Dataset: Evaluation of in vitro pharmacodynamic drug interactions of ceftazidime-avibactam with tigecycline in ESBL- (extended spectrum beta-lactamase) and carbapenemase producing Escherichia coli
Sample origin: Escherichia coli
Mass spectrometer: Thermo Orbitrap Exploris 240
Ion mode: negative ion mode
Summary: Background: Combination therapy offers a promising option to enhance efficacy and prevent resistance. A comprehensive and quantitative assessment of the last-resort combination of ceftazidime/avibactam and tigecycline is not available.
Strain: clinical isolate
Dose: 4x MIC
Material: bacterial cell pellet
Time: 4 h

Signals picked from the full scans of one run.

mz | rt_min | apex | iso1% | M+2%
261.0847 | 7.19 | 1.3e5 | - | -
196.0594 | 7.19 | 1.2e5 | - | -
121.0886 | 7.20 | 1.8e6 | - | -
247.9231 | 7.20 | 2.2e5 | - | -
217.0500 | 7.20 | 9.8e4 | - | -
249.9201 | 7.21 | 2.5e5 | 6 | 45
283.0288 | 7.21 | 1.2e5 | - | -
235.9739 | 7.22 | 4.1e5 | - | -
254.9369 | 7.22 | 3.7e5 | - | -
256.9343 | 7.22 | 1.6e5 | 12 | 45
118.0696 | 7.22 | 1.6e5 | - | -
158.9892 | 7.22 | 7.0e4 | - | -
123.9022 | 7.23 | 1.5e5 | - | -
277.1195 | 7.24 | 9.5e4 | - | -
244.9655 | 7.24 | 6.8e4 | - | -
199.0727 | 7.25 | 1.2e5 | 10 | -
236.9715 | 7.25 | 9.0e4 | - | -
156.9911 | 7.26 | 9.5e5 | 5 | 1
173.8314 | 7.26 | 4.0e5 | - | -
234.9760 | 7.26 | 2.2e5 | - | -
201.8484 | 7.26 | 1.1e5 | - | -
171.0664 | 7.26 | 7.0e4 | - | -
229.0831 | 7.27 | 4.9e5 | 10 | -
240.9699 | 7.27 | 1.9e5 | 10 | 57
217.0032 | 7.28 | 1.9e6 | 7 | 2
197.8524 | 7.28 | 6.2e5 | 7 | 27
171.8344 | 7.28 | 5.7e5 | - | -
195.8554 | 7.28 | 5.1e5 | - | -
247.9439 | 7.28 | 2.6e5 | - | -
156.9911 | 7.29 | 1.0e6 | - | -
165.8375 | 7.29 | 3.9e5 | - | -
202.0265 | 7.29 | 3.4e5 | - | -
242.9271 | 7.29 | 1.5e5 | - | -
249.9410 | 7.29 | 1.4e5 | - | -
365.8959 | 7.29 | 1.4e5 | - | -
244.9242 | 7.29 | 1.2e5 | - | -
189.8583 | 7.29 | 9.8e4 | - | -
297.8693 | 7.29 | 9.3e4 | - | -
83.0252 | 7.30 | 3.2e5 | - | -
136.8634 | 7.30 | 1.7e5 | - | -
261.8925 | 7.30 | 1.5e5 | - | -
187.8612 | 7.30 | 1.5e5 | - | -
367.8932 | 7.30 | 1.5e5 | - | -
193.8157 | 7.30 | 1.3e5 | - | -
263.8896 | 7.30 | 1.0e5 | - | -
299.8664 | 7.30 | 8.3e4 | - | -
153.8688 | 7.32 | 5.5e5 | - | -
155.8659 | 7.32 | 3.3e5 | - | -
201.8023 | 7.32 | 2.5e5 | - | -
192.8566 | 7.32 | 1.6e5 | - | -
183.9285 | 7.32 | 7.4e4 | - | -
134.8949 | 7.33 | 1.4e6 | - | -
132.8680 | 7.33 | 8.0e5 | - | -
164.8364 | 7.33 | 7.3e5 | - | -
136.8919 | 7.33 | 4.3e5 | - | -
134.8650 | 7.33 | 3.8e5 | - | -
175.8285 | 7.33 | 2.8e5 | - | -
190.8595 | 7.33 | 2.6e5 | - | -
178.8233 | 7.33 | 1.3e5 | - | -
328.1689 | 7.33 | 9.2e4 | - | -
137.8920 | 7.33 | 7.8e4 | - | -
176.8263 | 7.34 | 1.2e6 | - | -
174.8273 | 7.34 | 9.8e5 | - | -
189.8617 | 7.34 | 3.4e5 | - | -
134.8663 | 7.34 | 2.6e5 | - | -
167.8369 | 7.34 | 2.2e5 | - | -
193.8541 | 7.34 | 9.6e4 | - | -
191.8575 | 7.34 | 8.1e4 | - | -
128.8923 | 7.35 | 1.3e6 | - | -
257.8194 | 7.35 | 1.2e6 | - | -
255.8223 | 7.35 | 1.2e6 | - | -
159.9056 | 7.35 | 9.9e5 | - | -
259.8164 | 7.35 | 3.3e5 | - | -
194.9061 | 7.35 | 2.8e5 | - | -
169.8341 | 7.35 | 1.6e5 | - | -
206.9748 | 7.35 | 1.6e5 | - | -
166.8352 | 7.36 | 9.8e5 | - | -
186.9249 | 7.36 | 4.4e5 | - | -
219.8456 | 7.36 | 1.8e5 | - | -
221.8426 | 7.36 | 9.2e4 | - | -
62.0215 | 7.36 | 7.9e4 | - | -
256.8221 | 7.36 | 7.2e4 | - | -
213.8800 | 7.36 | 7.1e4 | - | -
212.9959 | 7.37 | 1.2e5 | - | -
61.0202 | 7.37 | 7.8e4 | - | -
214.9929 | 7.37 | 7.2e4 | - | -
179.9558 | 7.38 | 2.6e5 | - | -
161.9031 | 7.38 | 1.1e5 | - | -
160.9062 | 7.38 | 1.0e5 | - | -
181.9530 | 7.38 | 9.2e4 | - | -
168.9144 | 7.42 | 2.2e5 | - | -
144.8699 | 7.42 | 1.8e5 | - | -
164.8398 | 7.43 | 1.6e6 | - | -
132.8865 | 7.43 | 1.3e6 | 10 | 15
209.9345 | 7.44 | 2.1e5 | - | -
148.8641 | 7.44 | 7.9e4 | - | -
160.8426 | 7.45 | 1.7e6 | - | -
94.9252 | 7.45 | 7.6e5 | - | -
299.9719 | 7.45 | 9.7e4 | - | -
152.9368 | 7.46 | 3.4e5 | 16 | 78
